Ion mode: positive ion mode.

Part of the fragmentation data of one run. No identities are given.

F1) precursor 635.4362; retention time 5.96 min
#mass/charge | abundance [%]
81.0698 | 3
89.0599 | 5
137.0620 | 3
293.2137 | 3
347.1646 | 3
364.7200 | 3
425.3554 | 3
441.3380 | 3
587.4104 | 4
632.4694 | 3
633.3510 | 3
633.4000 | 6
633.4422 | 4
635.4341 | 100

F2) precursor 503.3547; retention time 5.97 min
#mass/charge | abundance [%]
85.1022 | 4
89.0592 | 9
102.0676 | 5
133.0852 | 13
142.1678 | 4
177.1113 | 6
397.1666 | 5
415.1832 | 9
433.1969 | 20
434.1946 | 6
451.1991 | 6
452.2064 | 4
456.2142 | 6
503.3564 | 100

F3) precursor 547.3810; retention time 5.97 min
#mass/charge | abundance [%]
85.1029 | 6
89.0605 | 6
106.0480 | 5
133.0880 | 7
177.1150 | 9
213.1072 | 6
227.1296 | 9
232.1307 | 4
357.2291 | 8
383.2086 | 5
388.3093 | 8
401.2205 | 10
527.3222 | 11
547.3802 | 100

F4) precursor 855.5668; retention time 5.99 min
#mass/charge | abundance [%]
851.6091 | 6
852.5739 | 3
852.6268 | 3
853.5841 | 86
855.5655 | 100

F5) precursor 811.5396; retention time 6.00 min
#mass/charge | abundance [%]
89.0588 | 2
133.0917 | 1
141.1664 | 1
221.1395 | 1
592.3560 | 1
790.5568 | 1
791.5806 | 1
807.5163 | 1
807.5875 | 5
808.5981 | 1
809.4758 | 1
809.5416 | 1
809.5964 | 2
811.5388 | 100

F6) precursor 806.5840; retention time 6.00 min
#mass/charge | abundance [%]
85.0987 | 4
89.0587 | 17
133.0874 | 12
141.1661 | 5
177.1110 | 6
221.1279 | 3
241.1850 | 4
634.8577 | 4
745.5330 | 6
789.5414 | 5
790.5649 | 6
803.4861 | 3
804.4538 | 5
806.5825 | 100

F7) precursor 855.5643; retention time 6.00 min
#mass/charge | abundance [%]
851.5727 | 6
851.6061 | 8
852.6045 | 6
853.4665 | 1
853.5848 | 48
855.5668 | 100

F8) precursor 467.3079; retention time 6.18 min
#mass/charge | abundance [%]
108.0872 | 8
117.0903 | 11
133.0883 | 4
137.1092 | 5
157.1021 | 5
175.1365 | 7
204.1548 | 4
227.2002 | 5
262.2535 | 5
391.3382 | 11
464.3021 | 18
464.7988 | 15
465.3000 | 9
467.3093 | 100

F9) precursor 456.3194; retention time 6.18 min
#mass/charge | abundance [%]
81.0301 | 71
117.0899 | 68
157.1035 | 100
159.1110 | 16
175.1324 | 41
186.1230 | 36
215.1445 | 38
233.1748 | 32
389.2506 | 36
435.3152 | 17
447.2927 | 27
454.2431 | 16
454.2978 | 19
454.3422 | 24

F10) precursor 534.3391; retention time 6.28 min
#mass/charge | abundance [%]
85.0998 | 4
89.0590 | 10
117.0926 | 3
133.0854 | 10
155.0988 | 5
177.1133 | 7
188.1027 | 3
199.1259 | 3
457.3513 | 6
523.3448 | 3
531.3322 | 10
531.8365 | 5
532.3597 | 9
534.3387 | 100

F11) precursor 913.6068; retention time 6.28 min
#mass/charge | abundance [%]
89.0584 | 1
177.1121 | 1
227.1077 | 1
369.2869 | 1
465.2206 | 1
471.2392 | 1
515.2711 | 1
559.2920 | 1
825.5549 | 1
909.6101 | 18
910.6149 | 13
911.6263 | 21
913.6083 | 100

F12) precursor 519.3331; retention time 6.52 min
#mass/charge | abundance [%]
133.0849 | 3
517.3708 | 100
519.3309 | 27

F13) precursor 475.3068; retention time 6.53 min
#mass/charge | abundance [%]
108.0854 | 3
117.0892 | 3
133.0864 | 4
177.1098 | 3
472.2982 | 3
473.3445 | 100
475.3064 | 33

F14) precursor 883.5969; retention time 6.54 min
#mass/charge | abundance [%]
133.0854 | 1
397.3259 | 1
463.3057 | 1
508.3119 | 1
589.3593 | 1
879.5876 | 3
879.6429 | 4
880.5291 | 1
880.6160 | 2
880.6521 | 2
881.4752 | 1
881.5215 | 2
881.5837 | 6
883.5966 | 100

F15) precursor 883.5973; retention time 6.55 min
#mass/charge | abundance [%]
117.0930 | 1
485.2973 | 1
548.3384 | 1
627.3746 | 1
879.6414 | 6
880.6098 | 2
880.6417 | 3
881.5886 | 5
883.5961 | 100

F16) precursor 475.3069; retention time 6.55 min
#mass/charge | abundance [%]
85.1001 | 5
89.0593 | 4
108.0863 | 11
115.0740 | 5
117.0921 | 6
133.0863 | 5
141.1641 | 5
177.1073 | 3
221.1379 | 4
472.2972 | 6
473.3456 | 100
475.3055 | 87

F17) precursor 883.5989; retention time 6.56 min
#mass/charge | abundance [%]
133.0858 | 1
879.5540 | 1
879.6335 | 4
880.5295 | 1
880.6395 | 3
881.4902 | 1
881.5769 | 4
883.5965 | 100

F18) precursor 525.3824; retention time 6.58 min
#mass/charge | abundance [%]
87.0451 | 19
101.0790 | 23
108.0860 | 49
115.0737 | 19
117.0906 | 100
130.0988 | 19
137.1080 | 31
159.1207 | 16
175.1331 | 77
197.1470 | 16
233.1744 | 37
234.1754 | 14
522.3425 | 35
523.3614 | 15

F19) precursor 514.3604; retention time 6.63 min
#mass/charge | abundance [%]
81.0319 | 45
117.0918 | 100
157.1021 | 50
175.1318 | 88
186.1248 | 65
215.1466 | 55
233.1742 | 40
291.2167 | 23
389.2557 | 31
447.2874 | 25
505.3372 | 24
511.3467 | 42
512.3369 | 32
514.3605 | 31

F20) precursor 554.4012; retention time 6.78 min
#mass/charge | abundance [%]
101.0769 | 24
101.0955 | 21
108.0847 | 31
115.0746 | 19
117.0917 | 92
118.0928 | 19
137.1063 | 43
159.1227 | 32
166.1287 | 18
175.1338 | 100
188.1442 | 20
204.1560 | 34
233.1722 | 23
551.3466 | 20

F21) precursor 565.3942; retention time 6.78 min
#mass/charge | abundance [%]
81.0308 | 72
115.0765 | 32
117.0903 | 95
141.1648 | 27
150.0988 | 27
157.1048 | 36
175.1345 | 61
179.1177 | 59
186.1237 | 100
233.1726 | 32
505.3346 | 37
562.3663 | 71
563.3531 | 46
563.3892 | 51

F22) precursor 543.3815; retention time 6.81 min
#mass/charge | abundance [%]
81.0303 | 54
101.0968 | 22
117.0919 | 87
157.1043 | 48
175.1338 | 49
186.1251 | 100
215.1423 | 26
233.1720 | 23
244.1644 | 21
389.2607 | 23
447.2967 | 33
540.3564 | 30
541.3658 | 29
543.3832 | 48

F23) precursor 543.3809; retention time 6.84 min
#mass/charge | abundance [%]
81.0310 | 48
99.0796 | 17
117.0907 | 100
157.1035 | 50
175.1335 | 85
186.1238 | 86
215.1451 | 49
233.1771 | 49
273.1826 | 17
291.2214 | 14
331.2122 | 18
389.2531 | 43
447.2946 | 32
505.3341 | 28

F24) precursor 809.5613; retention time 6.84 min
#mass/charge | abundance [%]
89.0534 | 1
355.2858 | 2
356.2809 | 1
805.4889 | 1
805.5273 | 1
805.5822 | 1
805.6190 | 1
806.5475 | 1
806.6080 | 1
807.4865 | 1
807.5449 | 1
809.5600 | 100

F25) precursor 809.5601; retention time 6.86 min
#mass/charge | abundance [%]
141.1653 | 1
355.2833 | 1
805.5310 | 1
805.6104 | 2
806.6055 | 2
807.5021 | 1
807.5358 | 1
807.6119 | 1
809.5604 | 100

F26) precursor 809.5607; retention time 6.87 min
#mass/charge | abundance [%]
85.1010 | 1
89.0576 | 1
805.6057 | 2
806.6089 | 1
807.4961 | 1
807.5538 | 1
809.5601 | 100

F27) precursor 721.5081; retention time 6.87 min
#mass/charge | abundance [%]
85.0995 | 1
89.0587 | 1
184.0753 | 1
523.3053 | 1
718.4142 | 1
718.4526 | 1
718.5646 | 1
719.4344 | 1
719.4800 | 2
721.5075 | 100

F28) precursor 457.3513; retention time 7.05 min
#mass/charge | abundance [%]
121.1000 | 1
419.3331 | 1
421.3435 | 1
425.3409 | 1
437.3407 | 3
438.3478 | 2
439.3563 | 2
455.3525 | 28
457.3510 | 100

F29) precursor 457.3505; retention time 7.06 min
#mass/charge | abundance [%]
227.1413 | 1
421.3477 | 2
425.3398 | 1
437.3439 | 3
439.3612 | 3
455.3508 | 23
457.3503 | 100

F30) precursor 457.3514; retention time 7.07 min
#mass/charge | abundance [%]
135.1164 | 1
187.1471 | 1
259.2034 | 1
421.3494 | 3
422.3506 | 1
437.3450 | 2
439.3596 | 3
440.3681 | 1
455.3517 | 19
457.3501 | 100

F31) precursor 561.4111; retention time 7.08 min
#mass/charge | abundance [%]
87.0432 | 4
99.0803 | 4
108.0856 | 16
117.0906 | 21
137.1076 | 20
166.1274 | 10
175.1326 | 20
195.1497 | 3
204.1532 | 8
233.1750 | 11
262.1979 | 3
291.2182 | 6
501.3777 | 6
559.3811 | 100

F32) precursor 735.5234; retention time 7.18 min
#mass/charge | abundance [%]
117.0894 | 1
263.2361 | 1
325.2738 | 1
371.2773 | 1
545.3403 | 1
571.3288 | 1
702.4565 | 1
719.4730 | 1
731.5698 | 1
732.4464 | 1
732.5639 | 1
733.4511 | 2
733.5116 | 1
735.5229 | 100

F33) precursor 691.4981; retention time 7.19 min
#mass/charge | abundance [%]
81.0321 | 1
115.0761 | 1
117.0904 | 2
175.1418 | 1
186.1201 | 1
210.1140 | 1
215.1481 | 1
254.1439 | 1
274.1731 | 1
688.5441 | 1
689.1149 | 2
689.4514 | 3
689.7751 | 2
691.4968 | 100

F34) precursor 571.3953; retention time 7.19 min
#mass/charge | abundance [%]
101.0946 | 23
115.0757 | 100
117.0918 | 42
156.0960 | 30
185.1174 | 79
186.1234 | 29
214.1358 | 74
243.1568 | 56
289.2040 | 30
503.3191 | 29
504.3208 | 31
568.3777 | 29
569.3635 | 34
569.8648 | 25

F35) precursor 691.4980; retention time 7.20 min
#mass/charge | abundance [%]
89.0592 | 1
117.0955 | 1
173.1190 | 1
184.0757 | 1
187.1015 | 1
244.1684 | 1
265.1714 | 1
369.3033 | 1
569.6829 | 1
644.4053 | 1
689.1138 | 1
689.4321 | 2
689.7657 | 1
691.4964 | 100

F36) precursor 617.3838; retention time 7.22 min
#mass/charge | abundance [%]
245.9368 | 14
246.9230 | 10
267.9416 | 13
289.9446 | 11
331.9512 | 10
351.9622 | 12
393.9696 | 17
413.9756 | 9
475.9970 | 11
477.9853 | 12
540.0075 | 20
614.4163 | 10
615.7355 | 10
617.3843 | 100

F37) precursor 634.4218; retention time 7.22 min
#mass/charge | abundance [%]
117.0899 | 6
133.0844 | 3
137.1084 | 7
166.1271 | 4
175.1331 | 6
177.1128 | 4
237.1561 | 3
273.1909 | 3
631.0728 | 3
631.4176 | 8
632.0571 | 62
632.3924 | 69
632.7266 | 38
634.4276 | 100

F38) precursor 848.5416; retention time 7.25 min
#mass/charge | abundance [%]
89.0574 | 3
133.0855 | 2
144.0775 | 3
177.1091 | 2
333.2655 | 1
791.5513 | 1
827.0310 | 1
833.4791 | 1
838.0482 | 1
838.5439 | 1
845.5338 | 3
846.0604 | 21
846.5646 | 25
848.5399 | 100

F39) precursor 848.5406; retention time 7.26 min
#mass/charge | abundance [%]
87.0443 | 2
89.0576 | 3
133.0878 | 4
177.1114 | 4
234.1438 | 1
589.4985 | 2
816.0258 | 2
816.5341 | 2
838.0552 | 2
845.5344 | 3
846.0669 | 22
846.5628 | 21
846.6332 | 2
848.5391 | 100

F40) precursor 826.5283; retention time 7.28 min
#mass/charge | abundance [%]
89.0598 | 3
133.0849 | 4
144.0770 | 1
166.0892 | 1
243.1450 | 1
333.1876 | 2
366.2635 | 1
815.5435 | 1
822.5279 | 1
823.5203 | 2
823.5790 | 5
824.0450 | 13
824.5467 | 19
826.5266 | 100

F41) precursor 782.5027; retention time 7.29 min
#mass/charge | abundance [%]
89.0597 | 4
117.0905 | 2
133.0854 | 5
177.1149 | 3
221.1388 | 2
265.1699 | 1
313.3092 | 1
771.5140 | 3
772.0106 | 2
772.5071 | 1
779.5470 | 4
780.0217 | 27
780.5238 | 27
782.4999 | 100

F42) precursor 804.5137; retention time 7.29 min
#mass/charge | abundance [%]
89.0598 | 4
133.0868 | 5
177.1106 | 2
221.1350 | 2
771.5110 | 2
772.0112 | 2
772.5088 | 2
793.5190 | 2
794.0231 | 2
801.5001 | 2
801.5327 | 2
802.0345 | 28
802.5349 | 22
804.5120 | 100

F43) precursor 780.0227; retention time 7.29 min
#mass/charge | abundance [%]
89.0606 | 32
133.0853 | 26
144.0775 | 8
177.1114 | 18
221.1387 | 7
309.1905 | 8
313.3102 | 6
377.2138 | 11
749.5023 | 7
771.5020 | 7
772.0124 | 13
777.5393 | 27
778.0464 | 14
780.0200 | 100

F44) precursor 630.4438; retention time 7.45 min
#mass/charge | abundance [%]
117.0911 | 7
175.1338 | 5
186.1241 | 9
215.1458 | 5
244.1658 | 4
273.1880 | 3
628.4079 | 100
628.9105 | 64

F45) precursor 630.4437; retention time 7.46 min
#mass/charge | abundance [%]
117.0912 | 12
157.1029 | 5
175.1331 | 9
186.1242 | 19
215.1462 | 11
233.1734 | 5
244.1661 | 6
273.1874 | 6
389.2517 | 7
447.2925 | 7
505.3356 | 6
563.3737 | 5
628.4078 | 100
628.9097 | 57

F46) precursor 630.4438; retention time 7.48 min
#mass/charge | abundance [%]
117.0911 | 28
157.1041 | 13
175.1332 | 20
186.1250 | 41
215.1463 | 29
233.1758 | 14
244.1664 | 19
273.1862 | 18
389.2518 | 17
447.2934 | 18
505.3365 | 17
563.3782 | 13
628.4080 | 100
628.9116 | 56

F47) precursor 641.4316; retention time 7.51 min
#mass/charge | abundance [%]
108.0856 | 2
115.0765 | 2
117.0916 | 6
175.1329 | 3
186.1240 | 3
215.1434 | 2
233.1737 | 2
244.1655 | 2
257.2485 | 2
273.1874 | 2
302.2113 | 2
638.9564 | 2
639.4533 | 3
641.4344 | 100

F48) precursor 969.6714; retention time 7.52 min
#mass/charge | abundance [%]
89.0607 | 1
965.7250 | 3
966.7199 | 1
967.6956 | 1
969.6704 | 100

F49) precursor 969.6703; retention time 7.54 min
#mass/charge | abundance [%]
89.0586 | 1
131.0764 | 1
133.0874 | 1
965.7227 | 4
966.7285 | 1
967.6575 | 1
967.7156 | 1
969.6696 | 100

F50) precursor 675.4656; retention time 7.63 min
#mass/charge | abundance [%]
87.0449 | 2
108.0857 | 1
115.0733 | 2
117.0973 | 2
175.1334 | 2
176.1380 | 1
617.4618 | 10
618.4633 | 3
671.4607 | 13
671.9572 | 15
672.4611 | 9
672.9648 | 2
673.4819 | 2
675.4648 | 100

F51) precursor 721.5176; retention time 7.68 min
#mass/charge | abundance [%]
108.0859 | 4
115.0744 | 5
117.0899 | 8
137.1057 | 6
157.1223 | 4
175.1337 | 9
195.1448 | 3
204.1551 | 5
233.1760 | 10
262.2027 | 3
284.2060 | 3
291.2120 | 5
661.4865 | 4
719.5234 | 100

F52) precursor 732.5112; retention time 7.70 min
#mass/charge | abundance [%]
117.0903 | 100
175.1347 | 48
186.1232 | 80
215.1437 | 79
233.1745 | 53
244.1655 | 49
273.1884 | 51
288.1933 | 33
491.3208 | 36
593.3890 | 36
728.9807 | 57
729.4722 | 81
729.7928 | 34
730.4652 | 47

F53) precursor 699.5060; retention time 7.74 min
#mass/charge | abundance [%]
99.0793 | 35
101.0947 | 23
108.0850 | 50
115.0740 | 36
117.0900 | 76
137.1085 | 38
166.1270 | 26
175.1324 | 100
197.1499 | 21
204.1550 | 34
226.1669 | 19
233.1751 | 78
262.1948 | 36
291.2171 | 26

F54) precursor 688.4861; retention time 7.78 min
#mass/charge | abundance [%]
81.0297 | 30
117.0904 | 100
157.1040 | 34
175.1332 | 43
186.1243 | 81
215.1449 | 87
233.1759 | 35
244.1653 | 79
273.1876 | 62
302.2061 | 32
389.2533 | 50
447.2931 | 53
505.3362 | 45
563.3740 | 37

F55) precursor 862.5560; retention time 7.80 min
#mass/charge | abundance [%]
89.0588 | 1
117.0936 | 1
133.0873 | 4
175.1337 | 2
177.1120 | 4
221.1378 | 2
858.6152 | 2
859.1019 | 3
859.5415 | 2
859.6060 | 2
860.0762 | 16
860.5770 | 37
860.6721 | 1
862.5555 | 100

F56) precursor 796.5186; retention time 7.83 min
#mass/charge | abundance [%]
89.0593 | 3
117.0907 | 4
133.0863 | 3
175.1329 | 3
792.5568 | 3
793.5275 | 3
794.0389 | 22
794.5370 | 68
796.5162 | 100

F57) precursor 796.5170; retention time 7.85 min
#mass/charge | abundance [%]
89.0578 | 2
117.0905 | 3
133.0870 | 3
175.1329 | 3
177.1114 | 3
233.1720 | 3
792.5567 | 2
793.5465 | 4
794.0386 | 23
794.5380 | 68
796.5159 | 100

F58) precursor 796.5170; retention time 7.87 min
#mass/charge | abundance [%]
89.0596 | 2
117.0904 | 3
133.0860 | 5
175.1321 | 3
792.5597 | 3
793.5281 | 6
794.0370 | 18
794.5357 | 69
796.5167 | 100

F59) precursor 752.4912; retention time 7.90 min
#mass/charge | abundance [%]
99.0803 | 2
117.0903 | 4
133.0860 | 4
166.1289 | 3
175.1332 | 5
177.1114 | 2
233.1757 | 3
750.0098 | 20
750.5109 | 78
752.4897 | 100

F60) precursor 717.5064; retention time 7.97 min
#mass/charge | abundance [%]
117.0906 | 76
175.1339 | 48
186.1242 | 100
215.1453 | 95
233.1751 | 34
244.1655 | 74
273.1871 | 77
302.2072 | 48
389.2506 | 46
447.2913 | 72
505.3332 | 67
563.3748 | 59
621.4182 | 53
679.4580 | 41

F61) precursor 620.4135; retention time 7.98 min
#mass/charge | abundance [%]
89.0593 | 3
133.0852 | 4
177.1119 | 3
245.9376 | 3
393.9709 | 4
413.9771 | 3
455.9872 | 3
475.9935 | 4
477.9922 | 4
540.0050 | 11
558.0148 | 4
617.9337 | 9
618.4355 | 7
620.4111 | 100

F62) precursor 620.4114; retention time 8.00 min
#mass/charge | abundance [%]
89.0591 | 4
133.0854 | 4
177.1123 | 4
245.9376 | 3
289.9435 | 3
331.9534 | 3
393.9696 | 4
455.9900 | 4
477.9897 | 5
540.0060 | 11
558.0140 | 4
617.9318 | 9
618.4341 | 6
620.4112 | 100

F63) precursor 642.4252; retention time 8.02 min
#mass/charge | abundance [%]
89.0602 | 4
133.0865 | 3
166.0913 | 1
177.1120 | 2
221.1372 | 1
298.1692 | 1
341.3424 | 1
631.4364 | 3
631.9362 | 2
632.4346 | 1
639.4068 | 1
639.9445 | 9
640.4466 | 7
642.4240 | 100

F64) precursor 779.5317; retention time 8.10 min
#mass/charge | abundance [%]
101.0917 | 1
108.0864 | 3
117.0903 | 5
157.1239 | 1
175.1342 | 4
204.1539 | 2
233.1760 | 3
262.1971 | 2
291.2172 | 3
505.3383 | 1
563.3730 | 1
777.0526 | 4
777.5510 | 5
779.5314 | 100

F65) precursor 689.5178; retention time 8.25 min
#mass/charge | abundance [%]
686.5657 | 1
689.5177 | 100

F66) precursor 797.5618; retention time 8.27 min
#mass/charge | abundance [%]
115.0744 | 58
117.0902 | 100
175.1334 | 86
186.1249 | 84
215.1470 | 85
237.1595 | 63
244.1674 | 70
266.1787 | 58
273.1855 | 93
302.2092 | 63
447.2936 | 85
505.3352 | 61
621.4167 | 57
793.5335 | 60

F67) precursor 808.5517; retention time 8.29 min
#mass/charge | abundance [%]
101.0953 | 1
117.0901 | 2
175.1336 | 2
233.1759 | 2
302.2092 | 2
447.2928 | 1
549.3625 | 1
563.3742 | 2
621.4214 | 1
679.4655 | 1
805.5822 | 1
806.0780 | 4
806.5770 | 4
808.5519 | 100

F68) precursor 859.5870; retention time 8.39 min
#mass/charge | abundance [%]
99.0808 | 1
117.0904 | 2
175.1329 | 4
233.1762 | 3
262.1989 | 2
291.2145 | 1
429.3731 | 19
430.3763 | 6
431.3809 | 1
447.2949 | 1
621.4210 | 1
857.1087 | 7
857.6043 | 5
859.5864 | 100

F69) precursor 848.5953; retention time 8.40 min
#mass/charge | abundance [%]
99.0798 | 60
101.0957 | 55
115.0754 | 78
117.0907 | 84
157.1231 | 54
175.1340 | 90
233.1765 | 69
273.1882 | 70
389.2503 | 62
447.2936 | 63
709.4669 | 55
844.5580 | 100
845.0646 | 83
845.5615 | 96

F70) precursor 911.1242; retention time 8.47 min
#mass/charge | abundance [%]
99.0787 | 2
115.0732 | 2
117.0906 | 3
175.1349 | 2
233.1739 | 4
291.2170 | 3
320.2323 | 2
837.5537 | 2
907.6681 | 5
908.1494 | 5
908.6489 | 8
909.1483 | 2
909.6124 | 7
911.1210 | 100

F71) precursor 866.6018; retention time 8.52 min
#mass/charge | abundance [%]
99.0818 | 4
101.0952 | 3
115.0743 | 2
117.0920 | 5
157.1239 | 2
175.1335 | 8
195.1486 | 2
233.1747 | 7
262.1995 | 3
291.2229 | 3
863.6412 | 3
864.1188 | 5
864.6260 | 5
866.5950 | 100

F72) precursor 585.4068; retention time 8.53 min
#mass/charge | abundance [%]
87.0431 | 41
99.0792 | 30
108.0861 | 100
115.0741 | 28
117.0904 | 79
137.1060 | 55
157.1201 | 31
175.1326 | 73
195.1495 | 44
195.8033 | 32
215.1511 | 33
233.1727 | 38
447.2932 | 27
505.3377 | 29

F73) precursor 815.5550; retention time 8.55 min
#mass/charge | abundance [%]
115.0758 | 1
117.0905 | 1
175.1323 | 2
233.1736 | 1
273.1876 | 1
447.2938 | 1
563.3826 | 1
621.4215 | 1
737.5010 | 1
812.0747 | 1
812.5817 | 1
813.0800 | 4
813.5805 | 4
815.5603 | 100

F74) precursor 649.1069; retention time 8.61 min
#mass/charge | abundance [%]
81.0319 | 3
99.0789 | 5
101.0956 | 4
108.0857 | 10
115.0764 | 3
117.0903 | 9
137.1071 | 5
166.1285 | 6
175.1324 | 7
186.1237 | 3
233.1721 | 4
505.3382 | 3
647.4420 | 3
649.1011 | 100

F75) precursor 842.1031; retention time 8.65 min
#mass/charge | abundance [%]
87.0440 | 31
115.0748 | 41
117.0901 | 87
175.1333 | 53
204.1542 | 33
233.1751 | 68
389.2517 | 31
447.2969 | 41
505.3342 | 39
563.3795 | 37
621.4192 | 58
679.4626 | 39
795.5447 | 37
842.1009 | 100

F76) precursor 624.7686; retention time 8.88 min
#mass/charge | abundance [%]
540.0060 | 6
558.0177 | 3
622.0287 | 100
623.0322 | 19

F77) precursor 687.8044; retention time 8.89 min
#mass/charge | abundance [%]
87.0419 | 6
101.0959 | 5
108.0857 | 16
115.0771 | 4
117.0896 | 11
137.1062 | 4
175.1346 | 8
186.1276 | 4
215.1546 | 4
233.1748 | 6
505.3337 | 4
679.4641 | 3
685.8160 | 5
687.7958 | 100

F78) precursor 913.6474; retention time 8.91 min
#mass/charge | abundance [%]
115.0752 | 64
117.0897 | 67
215.1444 | 62
233.1754 | 58
244.1699 | 71
505.3325 | 60
563.3779 | 62
679.4594 | 69
723.4858 | 58
737.5049 | 72
795.5413 | 61
909.6161 | 99
910.1150 | 100
910.6176 | 70

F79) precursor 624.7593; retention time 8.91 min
#mass/charge | abundance [%]
245.9368 | 3
540.0056 | 9
622.0290 | 100
623.0321 | 18
624.7556 | 12

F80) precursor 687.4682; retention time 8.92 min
#mass/charge | abundance [%]
99.0806 | 5
101.0953 | 5
108.0855 | 7
115.0754 | 6
117.0916 | 8
137.1069 | 5
157.1218 | 4
175.1346 | 5
177.1178 | 4
233.1740 | 6
447.2940 | 3
621.4213 | 3
685.8098 | 4
687.4606 | 100

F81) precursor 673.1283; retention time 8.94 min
#mass/charge | abundance [%]
99.0806 | 7
101.0955 | 6
108.0863 | 10
117.0905 | 22
137.1082 | 6
166.1299 | 7
175.1334 | 7
185.1197 | 5
195.1488 | 4
215.1470 | 4
233.1758 | 9
291.2164 | 5
563.3735 | 5
673.1212 | 100

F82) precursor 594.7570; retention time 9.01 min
#mass/charge | abundance [%]
81.0309 | 41
87.0447 | 38
99.0797 | 39
108.0861 | 100
115.0749 | 32
117.0913 | 66
137.1062 | 65
166.1298 | 46
175.1334 | 60
195.8046 | 33
215.1489 | 33
233.1749 | 44
389.2495 | 30
563.3786 | 29

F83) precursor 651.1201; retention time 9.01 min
#mass/charge | abundance [%]
99.0797 | 37
108.0852 | 41
115.0769 | 40
117.0906 | 100
157.1250 | 30
166.1283 | 31
175.1341 | 76
215.1512 | 29
233.1748 | 32
247.8302 | 29
447.2938 | 45
505.3366 | 29
648.0950 | 56
648.4281 | 39

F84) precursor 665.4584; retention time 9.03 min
#mass/charge | abundance [%]
108.0852 | 44
115.0747 | 37
117.0902 | 100
137.1077 | 41
157.1210 | 48
175.1349 | 52
233.1737 | 34
247.8316 | 43
267.1782 | 30
389.2500 | 33
409.2684 | 40
463.2858 | 33
663.1049 | 44
663.4370 | 37

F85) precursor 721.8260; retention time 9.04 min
#mass/charge | abundance [%]
87.0453 | 4
99.0825 | 8
101.0958 | 5
108.0878 | 4
115.0754 | 5
117.0896 | 8
157.1220 | 5
166.1302 | 4
175.1334 | 8
233.1754 | 7
291.2148 | 4
505.3309 | 4
719.4831 | 4
721.8182 | 100

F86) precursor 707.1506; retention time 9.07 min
#mass/charge | abundance [%]
87.0432 | 4
99.0783 | 6
108.0854 | 5
115.0760 | 5
117.0921 | 10
137.1059 | 7
175.1334 | 10
186.1265 | 3
215.1500 | 4
233.1758 | 8
291.2168 | 3
389.2486 | 6
705.4903 | 7
707.1449 | 100

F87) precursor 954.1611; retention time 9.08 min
#mass/charge | abundance [%]
99.0813 | 2
101.0961 | 1
115.0767 | 2
117.0893 | 3
175.1297 | 3
233.1737 | 2
291.2122 | 2
901.6146 | 1
911.6273 | 2
951.1821 | 4
951.6771 | 6
952.1836 | 2
952.6492 | 12
954.1592 | 100

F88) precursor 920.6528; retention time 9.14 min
#mass/charge | abundance [%]
117.0910 | 100
186.1231 | 51
244.1675 | 75
273.1864 | 77
302.2079 | 88
505.3390 | 70
621.4178 | 98
679.4627 | 83
735.4822 | 52
737.5054 | 93
795.5485 | 68
916.6229 | 83
917.1250 | 70
917.6219 | 57

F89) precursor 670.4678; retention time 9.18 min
#mass/charge | abundance [%]
87.0423 | 55
99.0803 | 45
108.0851 | 52
115.0748 | 52
117.0900 | 100
137.1087 | 38
157.1237 | 39
166.1278 | 52
175.1332 | 99
233.1783 | 67
482.3156 | 35
667.7737 | 55
668.1099 | 44
668.4481 | 36

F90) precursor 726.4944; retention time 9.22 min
#mass/charge | abundance [%]
87.0436 | 7
99.0811 | 10
117.0918 | 9
137.1060 | 8
175.1346 | 9
186.1242 | 5
206.1394 | 7
233.1749 | 7
505.3307 | 5
677.7896 | 5
722.8154 | 10
724.5000 | 11
724.8444 | 6
726.4895 | 100

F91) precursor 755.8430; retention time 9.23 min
#mass/charge | abundance [%]
81.0322 | 4
101.0974 | 4
108.0857 | 4
115.0735 | 4
117.0900 | 8
157.1244 | 4
175.1346 | 11
215.1497 | 6
233.1773 | 8
244.1661 | 4
697.1400 | 6
753.8528 | 10
754.1838 | 15
755.8411 | 100
